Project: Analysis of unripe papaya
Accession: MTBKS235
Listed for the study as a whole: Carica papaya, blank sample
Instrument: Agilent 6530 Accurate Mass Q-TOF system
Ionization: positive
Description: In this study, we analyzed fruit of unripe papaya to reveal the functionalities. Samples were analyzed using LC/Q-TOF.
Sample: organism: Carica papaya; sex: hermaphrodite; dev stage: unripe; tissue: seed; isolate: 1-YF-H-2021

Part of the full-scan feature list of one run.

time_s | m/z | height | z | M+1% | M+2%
98 | 283.031 | 7.8e3 | - | - | -
98 | 256.978 | 7.8e3 | - | - | -
98 | 640.880 | 7.1e3 | 1 | 64 | 53
98 | 138.972 | 5.3e3 | - | - | -
98 | 200.940 | 5.2e3 | - | - | -
98 | 426.898 | 5.1e3 | - | - | -
98 | 425.951 | 4.9e3 | - | - | -
98 | 442.963 | 4.3e3 | - | - | -
98 | 400.902 | 4.1e3 | 1 | 30 | 25
98 | 223.988 | 1.9e5 | - | - | -
98 | 151.035 | 1.5e5 | 1 | 18 | 15
98 | 225.987 | 6.2e4 | - | - | -
98 | 128.025 | 2.9e4 | - | - | -
98 | 129.022 | 2.4e4 | - | - | -
98 | 242.003 | 1.7e4 | - | - | -
98 | 383.927 | 9.7e3 | - | - | -
98 | 284.028 | 8.4e3 | 1 | 26 | -
98 | 296.943 | 8.2e3 | - | - | -
98 | 410.921 | 6.4e3 | - | - | -
98 | 114.987 | 5.7e3 | 1 | 17 | 18
98 | 67.021 | 5.5e3 | - | - | -
98 | 638.879 | 5.0e3 | - | - | -
98 | 639.881 | 4.8e3 | - | - | -
99 | 110.009 | 3.0e5 | - | - | -
99 | 198.939 | 3.0e4 | - | - | -
99 | 312.919 | 8.0e3 | - | - | -
99 | 385.925 | 5.6e3 | - | - | -
99 | 227.985 | 5.1e3 | - | - | -
99 | 272.951 | 4.9e3 | 1 | 27 | 25
99 | 412.922 | 4.8e3 | - | - | -
99 | 200.943 | 4.6e3 | - | - | -
99 | 282.030 | 2.3e4 | - | - | -
99 | 266.015 | 1.4e4 | - | - | -
99 | 83.034 | 7.1e3 | - | - | -
99 | 68.017 | 6.2e3 | - | - | -
99 | 498.906 | 4.5e3 | - | - | -
99 | 382.926 | 1.7e4 | - | - | -
99 | 251.159 | 1.1e4 | - | - | -
99 | 255.938 | 1.1e4 | - | - | -
99 | 440.966 | 4.9e3 | - | - | -
99 | 298.941 | 4.0e3 | - | - | -
100 | 214.913 | 7.9e3 | - | - | -
101 | 131.128 | 7.4e3 | - | - | -
104 | 158.965 | 5.3e3 | 1 | 10 | -
104 | 130.086 | 1.7e4 | - | - | -
104 | 309.163 | 1.1e4 | 1 | 16 | -
104 | 246.176 | 4.4e3 | - | - | -
104 | 326.124 | 6.5e3 | - | - | -
104 | 147.112 | 5.7e4 | 1 | 8 | -
105 | 164.073 | 7.4e4 | 1 | 9 | 6
105 | 156.075 | 5.3e4 | 1 | 9 | 1
105 | 175.118 | 9.0e4 | 1 | 8 | -
105 | 102.055 | 2.0e4 | 1 | 5 | -
105 | 342.136 | 1.3e4 | 1 | 14 | -
106 | 189.158 | 4.3e4 | 1 | 12 | -
107 | 140.009 | 4.2e3 | - | - | -
107 | 213.073 | 9.7e3 | - | - | -
107 | 320.864 | 9.0e3 | 1 | 15 | 31
107 | 227.113 | 4.5e3 | - | - | -
107 | 231.987 | 5.9e3 | 1 | 10 | 18
107 | 251.029 | 1.1e4 | 1 | 13 | 17
108 | 526.753 | 7.0e3 | 1 | 9 | -
108 | 274.872 | 6.1e3 | - | - | -
108 | 442.792 | 4.7e3 | - | - | -
108 | 294.842 | 4.2e3 | - | - | -
109 | 290.845 | 1.3e5 | 1 | 4 | 29
109 | 206.884 | 6.4e4 | 1 | 3 | 22
109 | 542.727 | 6.3e4 | 1 | 8 | 52
109 | 458.767 | 4.2e4 | 1 | 7 | 47
109 | 626.689 | 1.6e4 | 1 | 10 | 58
109 | 374.806 | 1.1e4 | - | - | -
109 | 710.648 | 9.5e3 | 1 | 14 | 64
109 | 878.572 | 6.9e3 | - | - | -
109 | 794.612 | 6.6e3 | 1 | 33 | -
109 | 962.536 | 4.7e3 | 1 | 47 | -
109 | 122.924 | 1.0e5 | 1 | 1 | 16
109 | 546.725 | 7.6e3 | - | - | -
109 | 376.803 | 4.6e3 | - | - | -
110 | 380.092 | 1.9e4 | - | - | -
110 | 544.810 | 1.6e4 | - | - | -
110 | 218.041 | 2.8e4 | - | - | -
110 | 628.772 | 2.1e4 | 1 | 11 | 49
110 | 460.852 | 1.9e4 | 1 | 10 | 36
110 | 266.158 | 8.4e3 | 1 | 16 | -
110 | 546.809 | 6.6e3 | 1 | 14 | 22
110 | 292.931 | 3.4e4 | 1 | 7 | 23
110 | 376.892 | 2.0e4 | 1 | 8 | 30
110 | 390.909 | 8.5e3 | 1 | 10 | 30
110 | 630.856 | 5.8e3 | 1 | 18 | 39
110 | 642.791 | 5.4e3 | - | - | -
110 | 546.900 | 9.2e3 | 1 | 15 | -
110 | 714.822 | 6.7e3 | - | - | -
110 | 306.947 | 6.6e3 | - | - | -
111 | 208.971 | 1.3e5 | 1 | 5 | 15
111 | 462.939 | 1.1e4 | - | - | -
111 | 476.956 | 8.5e3 | - | - | -
111 | 632.949 | 5.2e3 | - | - | -
111 | 560.915 | 5.0e3 | - | - | -
111 | 378.979 | 8.4e4 | 1 | 10 | 22
111 | 222.987 | 4.5e4 | 1 | 6 | 15
111 | 392.995 | 4.3e4 | 1 | 14 | 23
111 | 262.067 | 1.7e4 | 1 | 11 | 12
111 | 548.987 | 1.4e4 | 1 | 18 | -
111 | 563.003 | 1.7e4 | 1 | 18 | 31
111 | 733.011 | 8.7e3 | - | - | -
111 | 407.009 | 5.6e3 | 1 | 15 | -
111 | 747.026 | 4.1e3 | - | - | -
111 | 371.021 | 6.0e3 | - | - | -
111 | 577.021 | 4.8e3 | - | - | -
112 | 171.015 | 5.4e4 | 1 | 6 | 8
112 | 222.028 | 5.0e3 | - | - | -
112 | 185.031 | 9.6e4 | 1 | 6 | 8
112 | 162.075 | 2.8e4 | 1 | 8 | -
112 | 180.085 | 1.7e4 | 1 | 11 | -
112 | 167.020 | 9.3e3 | - | - | -
112 | 333.066 | 2.9e4 | 1 | 16 | 12
112 | 206.100 | 6.9e3 | 1 | 14 | -
112 | 342.137 | 3.0e4 | 1 | 16 | 4
112 | 224.111 | 2.3e4 | 1 | 11 | 3
112 | 301.097 | 6.6e3 | - | - | -
113 | 87.055 | 4.7e4 | - | - | -
113 | 347.081 | 1.8e4 | 1 | 14 | -
113 | 287.082 | 6.9e3 | 1 | 29 | -
113 | 301.098 | 6.0e3 | - | - | -
113 | 433.150 | 7.1e3 | 1 | 39 | -
113 | 447.165 | 6.5e3 | - | - | -
113 | 304.148 | 4.7e3 | - | - | -
113 | 220.080 | 4.6e3 | - | - | -
113 | 74.024 | 1.1e4 | 1 | 7 | -
113 | 133.060 | 7.2e5 | - | - | -
113 | 134.060 | 4.1e4 | 1 | 13 | -
113 | 116.034 | 3.7e4 | 1 | 6 | 2
113 | 315.112 | 5.3e3 | 1 | 30 | -
114 | 184.072 | 2.4e4 | - | - | -
114 | 243.181 | 1.7e4 | 1 | 16 | 37
114 | 258.108 | 5.6e3 | - | - | -
114 | 463.150 | 5.5e3 | - | - | -
114 | 259.089 | 1.5e4 | - | - | -
114 | 101.070 | 1.1e4 | - | - | -
114 | 104.106 | 6.0e3 | - | - | -
114 | 147.075 | 1.9e6 | - | - | -
114 | 84.044 | 6.0e4 | 1 | 5 | -
114 | 277.102 | 2.7e4 | - | - | -
114 | 88.042 | 7.3e3 | - | - | -
114 | 130.049 | 1.1e6 | 1 | 6 | 1
114 | 149.079 | 1.8e4 | - | - | -
114 | 268.103 | 6.8e3 | 1 | 16 | -
115 | 295.112 | 1.3e5 | 1 | 12 | -
115 | 203.148 | 5.0e3 | - | - | -
115 | 268.108 | 5.7e3 | - | - | -
116 | 262.101 | 1.3e4 | - | - | -
116 | 120.065 | 3.1e4 | 1 | 7 | -
117 | 309.127 | 3.1e5 | - | - | -
117 | 148.076 | 1.4e5 | - | - | -
117 | 74.059 | 5.3e3 | - | - | -
117 | 291.116 | 2.5e4 | - | - | -
117 | 609.134 | 5.2e3 | 1 | 44 | 31
117 | 278.103 | 4.5e3 | - | - | -
117 | 234.096 | 1.6e4 | - | - | -
117 | 102.055 | 7.7e3 | 1 | 8 | -
117 | 511.158 | 7.3e3 | 1 | 44 | -
117 | 252.106 | 2.3e4 | 1 | 12 | -
117 | 497.143 | 9.0e3 | 1 | 35 | 25
118 | 310.127 | 4.8e4 | 1 | 18 | -
118 | 265.102 | 5.2e3 | - | - | -
118 | 166.052 | 4.8e3 | - | - | -
118 | 248.111 | 2.1e4 | 1 | 15 | -
118 | 148.065 | 1.4e5 | - | - | -
118 | 279.117 | 1.2e4 | - | - | -
118 | 266.122 | 1.7e5 | 1 | 12 | -
118 | 282.586 | 4.1e3 | - | - | -
119 | 475.174 | 1.4e5 | - | - | -
119 | 448.164 | 6.5e3 | 1 | 20 | -
119 | 476.169 | 4.6e4 | 1 | 22 | -
119 | 282.111 | 1.9e4 | - | - | -
119 | 432.168 | 1.9e4 | - | - | -
119 | 264.104 | 6.2e3 | - | - | -
119 | 707.204 | 5.2e3 | 1 | 46 | -
119 | 462.178 | 1.5e4 | 1 | 25 | -
119 | 129.065 | 1.2e4 | - | - | -
119 | 446.183 | 1.1e4 | 1 | 24 | -
119 | 806.180 | 4.1e3 | - | - | -
120 | 490.173 | 5.6e4 | 1 | 19 | 6
120 | 241.152 | 4.1e3 | - | - | -
120 | 381.077 | 8.4e4 | - | - | -
120 | 276.116 | 3.6e4 | - | - | -
120 | 219.025 | 1.4e4 | 1 | 8 | -
120 | 805.178 | 9.0e3 | - | - | -
120 | 365.102 | 7.9e3 | - | - | -
120 | 290.079 | 5.7e3 | - | - | -
120 | 274.088 | 4.8e3 | - | - | -
120 | 739.156 | 4.3e3 | - | - | -
120 | 383.079 | 9.1e3 | - | - | -
120 | 236.111 | 5.1e3 | - | - | -
120 | 99.043 | 4.6e3 | - | - | -
121 | 704.710 | 6.7e3 | 2 | 48 | -
121 | 867.276 | 4.7e3 | 2 | 95 | -
121 | 127.038 | 4.3e4 | 1 | 8 | -
121 | 696.219 | 2.4e4 | 2 | 73 | -
121 | 198.095 | 2.1e4 | 1 | 9 | -
